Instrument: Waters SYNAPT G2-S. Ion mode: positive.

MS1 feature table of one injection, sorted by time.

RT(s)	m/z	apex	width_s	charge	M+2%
171	100.950	3.5e2	7	-	-
171	214.139	3.0e2	6	-	-
171	137.960	2.3e2	5	-	-
171	279.864	1.3e2	6	-	-
171	161.091	1.3e2	3	-	-
171	202.891	7.6e1	6	-	-
172	56.935	6.2e1	5	-	-
173	158.969	1.3e2	8	-	-
173	214.914	3.1e2	15	-	-
173	161.007	2.7e2	5	-	-
173	176.978	1.9e2	5	-	-
173	184.879	1.8e2	7	-	-
173	130.960	7.8e1	7	-	-
174	94.955	1.8e2	4	-	-
174	120.006	1.8e2	8	-	-
174	118.080	1.6e2	8	-	-
174	156.956	1.5e2	14	-	-
174	163.034	1.3e2	6	-	-
174	220.933	1.2e2	5	-	-
174	236.938	9.4e1	8	-	-
174	86.011	9.1e1	6	-	-
174	172.972	8.0e1	11	-	-
174	122.054	7.5e1	4	-	-
174	154.977	2.9e2	6	-	-
174	143.952	1.4e2	7	-	-
174	92.960	1.2e2	8	-	-
175	142.955	2.8e2	3	-	-
175	140.958	2.4e2	14	-	-
175	162.933	2.2e2	4	-	-
175	101.957	1.3e2	6	-	-
175	133.920	1.2e2	7	-	-
175	175.109	1.1e2	4	-	-
176	139.984	2.6e2	2	-	-
176	93.968	2.2e2	6	-	-
176	78.977	1.4e2	14	-	-
176	199.144	1.2e2	5	-	-
176	178.908	1.3e2	7	-	-
176	103.949	8.2e1	6	-	-
178	312.324	1.8e2	7	-	-
178	194.950	1.3e2	5	-	-
178	161.092	1.2e2	5	-	-
179	192.936	2.7e2	5	-	-
179	192.158	2.0e2	8	-	-
179	112.963	8.6e1	8	-	-
179	122.052	8.4e1	6	-	-
179	280.871	2.7e2	4	-	-
179	86.946	1.3e2	7	-	-
180	177.943	2.1e2	4	-	-
180	219.053	1.5e2	8	-	-
180	312.329	1.1e2	10	-	-
180	135.075	2.0e2	8	-	-
180	187.122	1.7e2	6	-	-
180	384.273	1.6e2	7	-	-
180	269.909	9.5e1	8	-	-
180	191.936	4.1e2	11	-	-
180	181.102	3.0e2	3	-	-
180	192.941	1.9e2	3	-	-
181	124.950	1.3e2	8	-	-
181	193.931	1.0e2	3	-	-
181	124.966	9.8e1	12	-	-
181	202.891	9.3e1	4	-	-
181	100.068	7.4e1	4	-	-
181	115.973	7.2e1	8	-	-
182	96.965	1.3e2	7	-	-
182	260.937	1.2e2	4	-	-
182	241.881	1.2e2	4	-	-
182	174.146	8.8e1	11	-	-
182	179.060	8.5e1	3	-	-
182	192.155	4.1e2	12	-	-
182	138.966	2.8e2	6	-	-
182	139.957	1.9e2	10	-	-
182	120.004	1.6e2	7	-	-
182	219.934	1.2e2	8	-	-
183	136.925	2.0e2	6	-	-
183	223.904	3.0e2	3	-	-
183	126.981	2.6e2	4	-	-
183	201.884	1.6e2	5	-	-
183	109.963	1.3e2	6	-	-
183	170.112	1.1e2	4	-	-
183	94.959	9.1e1	4	-	-
183	88.975	6.1e1	4	-	-
184	188.944	7.1e1	4	-	-
184	199.177	9.3e1	3	-	-
185	130.001	8.7e1	12	-	-
185	429.246	2.1e2	12	-	-
185	168.948	1.5e2	2	-	-
185	193.920	1.2e2	3	-	-
186	184.989	2.7e2	7	-	-
186	192.141	1.6e2	6	-	-
186	156.037	3.4e2	2	-	-
186	142.961	1.6e2	4	-	-
187	92.960	1.3e2	13	-	-
187	182.131	1.2e2	6	-	-
187	183.109	4.4e2	7	-	-
187	124.949	1.8e2	1	-	-
187	312.329	1.2e2	7	-	-
187	241.883	1.2e2	5	-	-
187	122.054	1.2e2	14	-	-
187	141.929	1.2e2	6	-	-
187	200.141	3.9e2	6	-	-
187	111.961	3.0e2	9	-	-
187	301.074	2.9e2	6	-	-
187	158.956	1.8e2	6	-	-
187	151.070	1.4e2	5	-	-
187	161.090	1.1e2	15	-	-
188	142.956	3.5e2	5	-	-
188	284.237	2.4e2	6	-	-
188	182.025	1.1e2	7	-	-
188	174.142	9.0e1	7	-	-
189	135.075	1.5e2	7	-	-
189	194.949	1.1e2	8	-	-
191	141.977	1.7e2	9	-	-
191	172.130	2.4e2	7	-	-
191	150.909	1.8e2	6	-	-
191	131.075	9.5e1	6	-	-
192	229.139	1.8e2	7	-	-
192	161.009	9.6e1	7	-	-
192	214.917	2.2e2	5	-	-
192	120.005	2.0e2	13	-	-
192	162.933	1.4e2	9	-	-
192	190.930	1.4e2	14	-	-
192	112.961	6.9e1	6	-	-
193	181.929	2.7e2	12	-	-
193	127.949	2.0e2	3	-	-
193	170.975	4.4e2	4	-	-
193	230.887	2.8e2	9	-	-
193	140.063	1.8e2	3	-	-
193	170.092	1.7e2	17	-	-
193	219.931	1.6e2	6	-	-
193	407.243	1.2e2	4	-	-
193	97.953	1.2e2	6	-	-
193	145.030	7.5e1	8	-	-
194	86.011	1.4e2	3	-	-
194	191.932	1.4e2	3	-	-
194	134.021	1.3e2	7	-	-
194	116.022	1.2e2	8	-	-
194	156.957	8.8e1	9	-	-
194	88.973	8.4e1	4	-	-
194	140.996	2.5e2	7	-	-
194	214.913	2.5e2	7	-	-
194	181.104	2.4e2	8	-	-
194	284.235	8.0e1	4	-	-
194	133.059	6.7e1	3	-	-
195	126.966	3.0e2	2	-	-
195	192.943	1.8e2	8	-	-
195	413.274	1.7e2	5	-	-
195	130.002	1.6e2	3	-	-
195	161.093	1.4e2	4	-	-
195	194.113	3.7e2	5	-	-
195	209.922	1.8e2	5	-	-
195	195.905	1.5e2	2	-	-
195	236.937	1.0e2	4	-	-
195	200.139	2.6e2	3	-	-
195	95.967	2.5e2	5	-	-
195	99.962	2.2e2	3	-	-
195	166.954	2.1e2	6	-	-
195	199.175	1.9e2	5	-	-
195	114.978	1.6e2	9	-	-
195	172.126	1.4e2	9	-	-
195	131.943	1.0e2	4	-	-
196	116.970	3.7e2	1	-	-
196	284.297	2.2e2	2	-	-
196	183.109	3.8e2	2	-	-
196	201.883	1.0e2	5	-	-
196	149.018	1.8e2	15	-	-
196	182.981	1.3e2	2	-	-
196	246.863	1.3e2	3	-	-
196	115.000	6.2e1	2	-	-
197	193.928	2.1e2	1	-	-
197	152.975	1.9e2	3	-	-
197	96.965	1.4e2	3	-	-
197	230.886	2.6e2	3	-	-
197	192.937	2.3e2	3	-	-
197	184.881	1.8e2	6	-	-
197	140.064	1.5e2	4	-	-
197	86.946	1.4e2	4	-	-
197	118.079	1.4e2	8	-	-
197	187.122	1.4e2	6	-	-
197	161.089	1.2e2	4	-	-
197	220.108	7.8e1	4	-	-
198	209.926	3.7e2	3	-	-
198	195.909	3.1e2	3	-	-
198	105.027	1.4e2	5	-	-
198	150.909	1.2e2	8	-	-
198	274.880	8.3e1	4	-	-
198	176.979	2.0e2	10	-	-
198	241.881	1.8e2	5	-	-
198	190.931	1.4e2	4	-	-
198	179.104	1.2e2	4	-	-
198	88.945	7.3e1	5	-	-
199	193.924	3.1e2	2	-	-
199	302.081	1.8e2	15	-	-
199	127.950	1.3e2	4	-	-
199	114.958	2.8e2	3	-	-
199	178.905	2.1e2	6	-	-
199	219.054	2.0e2	6	-	-
199	279.864	2.0e2	5	-	-
199	199.176	1.9e2	8	-	-
199	174.144	1.3e2	7	-	-
199	136.070	8.9e1	6	-	-
